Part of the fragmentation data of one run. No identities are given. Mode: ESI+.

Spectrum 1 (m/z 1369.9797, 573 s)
{115.1103 / 100, 116.1147 / 58, 117.0875 / 72, 173.1450 / 40, 200.8560 / 42, 234.1764 / 55, 281.2485 / 42, 282.2564 / 47, 337.3080 / 42, 342.7816 / 47, 429.3269 / 42, 463.2788 / 43, 549.4422 / 42, 587.4568 / 77, 615.5072 / 43, 758.5192 / 42, 801.6977 / 47, 807.5262 / 45}

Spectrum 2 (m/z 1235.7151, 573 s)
{111.0422 / 59, 129.0537 / 70, 261.1009 / 52, 341.2844 / 57, 365.1447 / 55, 379.1762 / 55, 409.2983 / 52, 542.3768 / 68, 563.3594 / 75, 587.4582 / 91, 588.4789 / 55, 589.4742 / 100, 639.4409 / 55, 763.4656 / 55, 895.4767 / 59, 1231.8049 / 57, 1233.6769 / 84, 1233.7946 / 64}

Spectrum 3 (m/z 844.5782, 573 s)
{101.0573 / 44, 111.0428 / 27, 174.1631 / 21, 215.1231 / 27, 337.0961 / 22, 341.2670 / 100, 342.2695 / 23, 343.1642 / 21, 365.1234 / 26, 509.2999 / 26, 533.4169 / 27, 555.3880 / 27, 674.4581 / 22, 723.4271 / 28, 827.5881 / 78, 829.5903 / 44, 841.6332 / 30, 842.1937 / 32}

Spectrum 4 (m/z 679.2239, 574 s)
{177.0900 / 4, 337.1026 / 56, 338.1066 / 13, 339.1070 / 4, 365.1344 / 100, 366.1367 / 23, 367.1393 / 4, 676.4688 / 5, 676.6082 / 5, 677.5729 / 11}

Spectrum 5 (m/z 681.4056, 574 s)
{105.0321 / 6, 117.0886 / 6, 173.1528 / 16, 177.0891 / 7, 233.1752 / 6, 289.2401 / 5, 337.1029 / 53, 338.1056 / 13, 365.1344 / 100, 366.1365 / 34, 367.1383 / 8, 663.4402 / 4, 678.5642 / 6, 679.0139 / 5, 679.5340 / 5}

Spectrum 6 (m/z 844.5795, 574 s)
{111.0420 / 45, 129.0533 / 100, 215.1267 / 30, 283.2582 / 25, 337.1020 / 29, 341.2653 / 92, 342.2716 / 33, 363.2578 / 25, 365.1291 / 51, 509.3076 / 65, 555.3871 / 66, 556.3895 / 27, 680.6119 / 25, 701.4566 / 41, 723.4174 / 39, 827.5991 / 30, 840.6559 / 28, 842.1641 / 26}

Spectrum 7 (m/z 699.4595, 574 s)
{115.1093 / 5, 117.0894 / 5, 173.1518 / 6, 214.1525 / 5, 309.2752 / 7, 696.0082 / 82, 696.5092 / 100, 697.0096 / 58, 697.4025 / 4, 697.5130 / 22}

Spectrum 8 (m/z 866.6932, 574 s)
{107.0856 / 12, 162.0144 / 13, 175.1211 / 11, 177.0905 / 14, 233.0766 / 11, 255.2304 / 100, 256.2292 / 12, 269.2488 / 16, 270.2163 / 12, 283.2629 / 68, 311.2899 / 16, 335.9478 / 13, 337.1035 / 32, 386.8026 / 14, 427.3441 / 11, 780.5750 / 12, 863.5835 / 17, 863.6838 / 14}

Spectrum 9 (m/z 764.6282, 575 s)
{175.1319 / 8, 177.0889 / 8, 213.1084 / 6, 214.1581 / 7, 273.1788 / 7, 283.2605 / 100, 284.2645 / 13, 307.2600 / 15, 311.2928 / 10, 323.2575 / 6, 365.1370 / 6, 485.2851 / 6, 546.4410 / 5, 565.4318 / 9, 682.4146 / 6, 761.5590 / 6, 761.6078 / 6, 762.6777 / 36}

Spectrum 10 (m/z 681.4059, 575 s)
{105.0330 / 6, 117.0906 / 9, 123.1196 / 5, 135.1146 / 4, 173.1508 / 11, 177.0872 / 5, 231.1923 / 6, 233.0757 / 5, 233.1741 / 5, 269.7180 / 7, 337.1019 / 68, 338.1039 / 18, 339.3122 / 5, 356.7804 / 4, 365.1337 / 100, 366.1370 / 23, 677.6003 / 5, 678.4991 / 6}

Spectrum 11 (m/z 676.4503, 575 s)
{105.0323 / 7, 177.0888 / 50, 178.0950 / 14, 191.1812 / 5, 269.2425 / 10, 281.2418 / 6, 282.2488 / 7, 283.2594 / 11, 297.2765 / 5, 309.2731 / 5, 337.1020 / 31, 337.3067 / 37, 338.1061 / 14, 338.3148 / 13, 365.1342 / 100, 366.1404 / 14, 377.1941 / 14, 674.6199 / 6}

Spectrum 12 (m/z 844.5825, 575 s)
{101.0587 / 39, 111.0416 / 73, 185.1389 / 30, 191.0685 / 27, 215.1282 / 49, 341.2667 / 100, 342.2681 / 30, 365.1357 / 30, 509.3067 / 30, 555.3852 / 38, 577.3658 / 30, 590.4686 / 30, 683.4408 / 29, 723.4269 / 37, 724.4213 / 31, 827.5843 / 39, 828.5868 / 33, 841.6677 / 39}

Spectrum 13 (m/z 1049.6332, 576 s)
{111.0458 / 78, 129.0546 / 82, 147.1117 / 48, 279.0889 / 82, 280.2559 / 54, 309.2739 / 98, 337.1093 / 48, 341.2632 / 60, 484.3620 / 48, 509.3100 / 60, 563.3589 / 56, 709.4310 / 80, 710.4094 / 94, 723.4244 / 50, 777.4752 / 58, 883.6624 / 60, 923.5494 / 100, 1047.8171 / 54}

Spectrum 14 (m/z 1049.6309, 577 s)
{129.0519 / 43, 209.0726 / 33, 222.1645 / 31, 261.1069 / 39, 311.2516 / 31, 473.1948 / 42, 509.3111 / 32, 563.3574 / 33, 603.4473 / 43, 605.5255 / 43, 606.4962 / 33, 710.4012 / 48, 778.4526 / 36, 849.5901 / 32, 924.5370 / 55, 1045.7429 / 100, 1046.7765 / 32, 1047.6967 / 55}

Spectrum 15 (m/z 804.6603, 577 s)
{105.0299 / 74, 113.1004 / 28, 121.1007 / 42, 149.0216 / 28, 150.0997 / 28, 163.0727 / 100, 175.1276 / 25, 213.1863 / 32, 219.2130 / 47, 281.2460 / 47, 282.2494 / 35, 283.2582 / 87, 343.1484 / 54, 413.3460 / 25, 587.4579 / 40, 801.5880 / 36, 802.2794 / 31, 802.6842 / 31}

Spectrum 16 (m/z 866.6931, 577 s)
{145.1312 / 8, 173.0835 / 11, 182.1257 / 8, 255.2289 / 100, 256.2342 / 21, 282.2426 / 8, 283.2604 / 42, 311.2922 / 12, 314.2764 / 8, 337.0984 / 20, 351.0387 / 8, 365.1340 / 9, 415.2358 / 9, 453.3992 / 8, 565.5518 / 8, 862.6882 / 9, 863.7134 / 11, 864.7240 / 12}

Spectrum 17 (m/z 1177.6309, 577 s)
{177.0862 / 22, 233.0669 / 19, 309.2717 / 30, 469.3233 / 22, 611.5372 / 23, 615.4858 / 19, 617.5038 / 26, 630.5374 / 22, 727.3262 / 50, 799.3803 / 100, 800.3889 / 65, 801.3986 / 24, 817.3605 / 19, 817.4017 / 39, 1037.5103 / 38, 1038.5161 / 20, 1039.5232 / 22, 1174.8955 / 30}

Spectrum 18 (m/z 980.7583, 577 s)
{111.0420 / 24, 116.1120 / 24, 143.0644 / 26, 239.0907 / 27, 255.2242 / 32, 281.2468 / 100, 283.2580 / 57, 295.2211 / 27, 328.2589 / 24, 366.1348 / 32, 469.3242 / 25, 512.3373 / 27, 533.4215 / 29, 670.5009 / 26, 977.5835 / 33, 977.7198 / 37, 977.7789 / 27, 978.7669 / 44}

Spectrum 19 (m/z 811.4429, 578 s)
{283.2608 / 12, 365.1335 / 100, 366.1375 / 33, 367.1430 / 5, 808.6848 / 6, 809.6495 / 12}

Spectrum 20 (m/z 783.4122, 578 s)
{105.0315 / 4, 173.1519 / 4, 175.1219 / 4, 216.9186 / 5, 227.1294 / 4, 269.2367 / 8, 303.1898 / 5, 309.2712 / 4, 337.1016 / 100, 338.1065 / 15, 339.1073 / 6, 365.1331 / 7, 372.9539 / 4, 405.3223 / 4, 643.5050 / 4, 699.5103 / 4, 780.6524 / 11, 781.6298 / 6}

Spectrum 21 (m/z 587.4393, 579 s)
{95.0717 / 9, 95.0872 / 7, 175.1333 / 6, 220.2171 / 6, 221.2155 / 7, 225.1658 / 7, 255.2251 / 18, 283.2625 / 100, 284.2665 / 11, 290.2258 / 7, 295.2596 / 7, 312.2669 / 9, 365.1421 / 12, 571.5330 / 9, 581.4616 / 7, 584.4347 / 8, 585.3609 / 10, 585.4470 / 18}

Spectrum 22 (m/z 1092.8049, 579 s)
{99.0457 / 5, 109.1007 / 6, 153.1213 / 6, 261.1115 / 6, 309.2786 / 100, 310.2797 / 26, 337.1108 / 8, 413.1502 / 6, 507.4511 / 6, 569.4906 / 6, 570.3810 / 9, 570.5081 / 6, 587.4586 / 6, 649.4495 / 8, 747.5098 / 12, 748.4910 / 9, 749.5062 / 6, 1089.7041 / 6}

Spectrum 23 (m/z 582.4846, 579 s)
{167.1002 / 7, 209.1859 / 6, 237.2224 / 9, 267.1570 / 10, 283.2403 / 5, 283.2715 / 6, 311.2558 / 100, 312.2593 / 17, 313.2613 / 9, 324.7328 / 6, 355.1913 / 6, 365.1283 / 10, 389.3337 / 6, 547.4774 / 23, 551.5180 / 7, 564.4111 / 6, 567.4628 / 7, 568.4582 / 10}

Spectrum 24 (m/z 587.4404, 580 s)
{94.0760 / 7, 133.0889 / 12, 141.1130 / 16, 255.2295 / 20, 281.2478 / 12, 283.2627 / 100, 284.2672 / 11, 297.2755 / 17, 312.2588 / 9, 333.2939 / 9, 395.3687 / 9, 549.4396 / 7, 549.5035 / 10, 551.4579 / 10, 553.5156 / 8, 567.4521 / 9, 571.5363 / 8, 585.4480 / 12}

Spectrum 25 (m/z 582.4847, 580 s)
{107.0851 / 10, 223.2011 / 10, 227.1211 / 19, 263.2039 / 11, 279.2161 / 9, 281.2415 / 13, 283.2589 / 12, 301.1574 / 19, 311.2568 / 100, 312.2610 / 23, 313.2779 / 9, 365.1367 / 21, 366.1443 / 10, 537.4451 / 10, 547.4704 / 24, 567.4828 / 11, 579.4697 / 9, 579.5072 / 12}

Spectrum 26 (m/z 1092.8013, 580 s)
{89.0578 / 5, 95.0872 / 6, 109.1017 / 9, 176.1055 / 5, 251.0862 / 7, 252.0942 / 5, 307.2650 / 7, 309.2780 / 100, 310.2807 / 38, 311.2561 / 6, 311.2836 / 7, 365.1300 / 9, 672.4724 / 6, 746.5300 / 6, 747.4966 / 6, 748.5032 / 6, 750.5270 / 5, 978.7244 / 5}

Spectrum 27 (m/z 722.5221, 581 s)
{115.1103 / 14, 117.0892 / 16, 173.1503 / 25, 175.1333 / 13, 185.1167 / 14, 233.1696 / 14, 250.1361 / 12, 283.2625 / 100, 284.2654 / 30, 338.1039 / 14, 367.2629 / 14, 381.1058 / 20, 587.4590 / 13, 718.6346 / 15, 719.6403 / 24, 719.8912 / 16, 720.2117 / 15, 720.6344 / 81}

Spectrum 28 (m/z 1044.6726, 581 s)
{111.0437 / 82, 129.0527 / 96, 197.1167 / 45, 201.1107 / 79, 341.2697 / 100, 342.2710 / 73, 369.1437 / 52, 495.2879 / 42, 509.3052 / 70, 541.3703 / 42, 563.3528 / 53, 709.4170 / 64, 710.4240 / 42, 741.4896 / 49, 777.4769 / 52, 923.5353 / 62, 924.5422 / 60, 1042.7876 / 58}

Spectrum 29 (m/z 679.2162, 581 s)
{283.2612 / 16, 337.1026 / 42, 338.1052 / 7, 365.1337 / 100, 366.1343 / 21, 676.6064 / 8, 677.5742 / 10}

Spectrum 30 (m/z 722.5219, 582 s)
{115.1097 / 22, 173.1513 / 38, 175.1308 / 37, 231.1931 / 32, 233.1760 / 19, 250.1451 / 18, 281.2489 / 18, 283.2604 / 78, 284.2644 / 35, 298.7314 / 16, 337.1020 / 15, 356.7846 / 15, 365.1363 / 26, 381.1058 / 36, 714.0371 / 26, 714.5458 / 36, 715.0397 / 27, 720.6298 / 100}

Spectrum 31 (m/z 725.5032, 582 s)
{115.0756 / 9, 115.1094 / 11, 117.0905 / 9, 173.1509 / 23, 175.1333 / 9, 231.1936 / 11, 233.1809 / 7, 250.1392 / 10, 337.1048 / 15, 365.1313 / 12, 714.0350 / 8, 714.5444 / 10, 721.6198 / 9, 722.3198 / 19, 722.5499 / 100, 722.6409 / 8, 723.0511 / 91, 723.5558 / 47}

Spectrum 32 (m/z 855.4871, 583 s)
{105.0317 / 47, 123.0441 / 27, 177.0892 / 100, 239.2328 / 21, 269.2455 / 31, 283.2583 / 22, 284.2635 / 25, 311.2936 / 91, 345.1331 / 28, 365.1967 / 21, 423.1975 / 26, 545.2311 / 60, 733.4873 / 45, 852.5920 / 50, 852.7006 / 42, 853.5958 / 26, 853.6456 / 25, 853.7094 / 28}

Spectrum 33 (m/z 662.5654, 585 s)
{227.1966 / 39, 255.2286 / 40, 269.2451 / 22, 281.2454 / 23, 282.2503 / 16, 283.2607 / 100, 284.2637 / 31, 309.2776 / 18, 310.2745 / 18, 365.1378 / 21, 366.1386 / 20, 575.4662 / 21, 576.4616 / 35, 619.4573 / 20, 645.5632 / 21, 646.5646 / 19, 658.6093 / 21, 659.5980 / 16}

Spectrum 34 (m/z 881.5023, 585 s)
{105.0292 / 28, 107.0852 / 29, 115.1103 / 25, 177.0900 / 62, 269.2418 / 100, 309.2763 / 50, 311.2913 / 16, 337.3105 / 19, 338.3258 / 22, 345.1336 / 20, 365.1299 / 38, 378.2051 / 20, 545.2350 / 30, 546.2424 / 17, 877.5800 / 33, 878.7201 / 29, 879.6046 / 20, 879.7203 / 53}

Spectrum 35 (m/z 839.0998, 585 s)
{117.0912 / 61, 173.1487 / 76, 231.1936 / 49, 233.0785 / 45, 233.1741 / 41, 269.2451 / 100, 279.0860 / 43, 309.2736 / 43, 337.0966 / 47, 346.1637 / 74, 364.1744 / 55, 503.3559 / 45, 541.1130 / 65, 613.4877 / 42, 835.7317 / 81, 836.6228 / 72, 836.7099 / 52, 837.5613 / 42}

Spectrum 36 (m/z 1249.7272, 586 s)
{111.0399 / 50, 236.1586 / 67, 295.1196 / 60, 341.2671 / 88, 379.3086 / 64, 543.4387 / 60, 563.3743 / 52, 577.4021 / 52, 615.4993 / 55, 633.4564 / 62, 756.5124 / 52, 909.5422 / 74, 911.6380 / 76, 1244.8192 / 69, 1245.8257 / 86, 1246.8083 / 57, 1246.8790 / 100, 1247.8687 / 79}

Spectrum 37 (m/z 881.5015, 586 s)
{141.1119 / 35, 177.0861 / 100, 269.2480 / 74, 291.2130 / 33, 309.2817 / 44, 337.0953 / 36, 337.3087 / 34, 338.3093 / 50, 345.1222 / 47, 545.2369 / 92, 546.2427 / 49, 559.3926 / 63, 760.4968 / 34, 877.5874 / 53, 878.5979 / 39, 878.7335 / 54, 879.6980 / 36, 879.7424 / 58}

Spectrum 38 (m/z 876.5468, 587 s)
{105.0344 / 11, 177.0903 / 100, 201.1069 / 14, 225.8786 / 11, 257.1709 / 13, 266.1432 / 12, 269.2427 / 19, 337.3065 / 69, 338.3092 / 14, 377.1931 / 29, 378.1989 / 12, 537.4142 / 18, 545.2271 / 27, 577.3033 / 17, 859.5408 / 11, 860.5461 / 14, 873.1732 / 13, 873.5927 / 14}

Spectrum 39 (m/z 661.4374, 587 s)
{226.0751 / 33, 227.2015 / 50, 228.2022 / 32, 255.2283 / 43, 267.2324 / 26, 281.2436 / 68, 282.2448 / 29, 283.2619 / 100, 284.2628 / 38, 309.2789 / 62, 310.2841 / 25, 311.2939 / 48, 337.1038 / 29, 365.1312 / 29, 468.3251 / 22, 469.3353 / 31, 658.5903 / 29, 659.5942 / 44}

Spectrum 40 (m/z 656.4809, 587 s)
{121.0700 / 8, 133.0633 / 14, 151.0734 / 34, 179.0674 / 37, 197.0751 / 29, 207.0570 / 12, 225.0739 / 80, 226.0765 / 18, 281.2410 / 12, 296.1886 / 10, 309.2754 / 32, 310.2804 / 9, 337.1982 / 22, 459.3567 / 14, 467.3334 / 100, 468.3357 / 33, 469.3545 / 9, 653.5089 / 9}

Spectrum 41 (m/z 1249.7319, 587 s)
{129.0530 / 61, 179.0669 / 43, 201.1033 / 39, 233.1371 / 54, 295.8882 / 46, 341.2662 / 77, 347.2910 / 39, 397.2138 / 48, 415.2204 / 39, 575.4556 / 80, 583.3116 / 48, 619.3856 / 54, 653.4838 / 43, 709.4042 / 62, 778.4683 / 41, 1245.8479 / 61, 1246.8350 / 100, 1247.8604 / 98}

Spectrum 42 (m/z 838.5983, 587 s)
{115.1098 / 100, 117.0890 / 46, 173.1500 / 70, 175.1318 / 35, 227.2014 / 29, 233.1702 / 33, 243.9355 / 37, 291.0801 / 51, 309.2762 / 44, 311.2909 / 46, 346.1599 / 88, 364.1740 / 38, 541.1149 / 47, 542.1310 / 36, 835.5510 / 36, 835.7051 / 73, 836.1058 / 35, 836.7090 / 40}

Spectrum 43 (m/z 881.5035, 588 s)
{99.0513 / 38, 135.0014 / 33, 177.0896 / 100, 180.1862 / 32, 243.8397 / 32, 269.2449 / 59, 309.2769 / 62, 326.8672 / 47, 328.9177 / 33, 330.2474 / 32, 341.9396 / 33, 365.1325 / 58, 587.4825 / 33, 758.6679 / 38, 878.1897 / 38, 878.7159 / 71, 879.4788 / 39, 879.7172 / 67}

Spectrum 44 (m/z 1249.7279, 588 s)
{207.9134 / 32, 216.1317 / 35, 217.2057 / 35, 221.0789 / 32, 327.2555 / 30, 327.2986 / 30, 342.2707 / 51, 493.4357 / 36, 495.2923 / 30, 588.4901 / 46, 661.4620 / 45, 700.4047 / 32, 709.4083 / 33, 977.5790 / 61, 1244.8469 / 38, 1245.8293 / 100, 1246.8396 / 57, 1246.8867 / 41}

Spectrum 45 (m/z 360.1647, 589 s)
{105.0319 / 29, 106.0368 / 5, 163.0738 / 100, 164.0785 / 13}

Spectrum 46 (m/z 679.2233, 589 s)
{283.2642 / 6, 337.1022 / 51, 338.1066 / 19, 339.1053 / 6, 365.1331 / 100, 366.1397 / 22, 367.1462 / 5, 663.4646 / 7, 676.6066 / 11, 677.4353 / 6, 677.4914 / 5, 677.5659 / 8}

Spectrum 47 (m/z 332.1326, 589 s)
{105.0329 / 37, 106.0365 / 20, 112.0883 / 8, 121.0549 / 8, 126.9166 / 6, 129.9878 / 6, 149.0573 / 100, 150.0585 / 5}

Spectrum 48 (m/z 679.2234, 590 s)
{283.2599 / 9, 337.1021 / 32, 338.1050 / 13, 365.1358 / 100, 366.1382 / 24, 367.1386 / 4, 676.5979 / 5, 677.4358 / 12, 677.5676 / 11}

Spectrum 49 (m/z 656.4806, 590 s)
{105.0683 / 14, 133.0657 / 30, 161.0590 / 26, 179.0689 / 24, 189.0565 / 13, 207.0632 / 24, 225.0728 / 100, 226.0786 / 14, 243.0873 / 54, 309.2770 / 25, 310.2815 / 17, 337.1007 / 22, 355.2065 / 42, 356.2187 / 21, 467.3338 / 62, 468.3400 / 34, 579.4532 / 30, 580.4686 / 14}

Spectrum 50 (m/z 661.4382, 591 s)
{161.0567 / 28, 180.0706 / 17, 227.1997 / 19, 281.2405 / 32, 283.2606 / 30, 309.2781 / 52, 310.2784 / 19, 312.2960 / 17, 355.2080 / 19, 356.2064 / 24, 365.1345 / 100, 366.1288 / 18, 367.1441 / 19, 381.1086 / 22, 459.3658 / 23, 575.4619 / 32, 576.4725 / 18, 658.4965 / 20}

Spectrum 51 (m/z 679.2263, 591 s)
{283.2589 / 7, 337.1025 / 51, 338.1065 / 15, 365.1337 / 100, 366.1396 / 27, 676.6044 / 4, 677.4347 / 12, 677.5646 / 13}

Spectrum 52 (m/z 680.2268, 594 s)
{267.1571 / 5, 337.1033 / 40, 338.1099 / 15, 365.1340 / 100, 366.1408 / 18, 677.5889 / 4}

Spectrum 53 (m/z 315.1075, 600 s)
{105.0112 / 6, 105.0323 / 25, 110.9900 / 6, 135.9456 / 6, 149.0587 / 100, 150.0619 / 17, 166.9252 / 6, 177.0884 / 70, 178.0890 / 10, 193.8851 / 6, 215.0605 / 6, 226.0284 / 9, 230.8844 / 8, 248.8740 / 6, 265.1794 / 6, 290.0424 / 8, 292.8629 / 6, 313.0943 / 6}

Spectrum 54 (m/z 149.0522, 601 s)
{99.0068 / 6, 105.0281 / 28, 111.9995 / 5, 112.9534 / 5, 115.9407 / 6, 118.0675 / 7, 119.9675 / 7, 123.9543 / 6, 129.9996 / 5, 131.9680 / 12, 141.9701 / 6, 146.9541 / 5, 147.0337 / 5, 149.0520 / 100}

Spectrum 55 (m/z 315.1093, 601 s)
{96.9671 / 8, 105.0278 / 35, 106.0301 / 10, 135.1116 / 8, 149.0517 / 100, 149.9359 / 10, 150.0559 / 15, 151.0603 / 7, 168.9202 / 8, 177.0811 / 33, 178.0821 / 11, 201.8752 / 8, 217.0741 / 8, 230.0481 / 8, 246.8475 / 8, 266.9280 / 10, 271.2590 / 8, 293.0727 / 8}

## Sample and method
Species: Homo sapiens
Mass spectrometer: maXis
Preparation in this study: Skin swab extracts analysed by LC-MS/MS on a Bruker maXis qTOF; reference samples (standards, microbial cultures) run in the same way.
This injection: material: skin swab
Title: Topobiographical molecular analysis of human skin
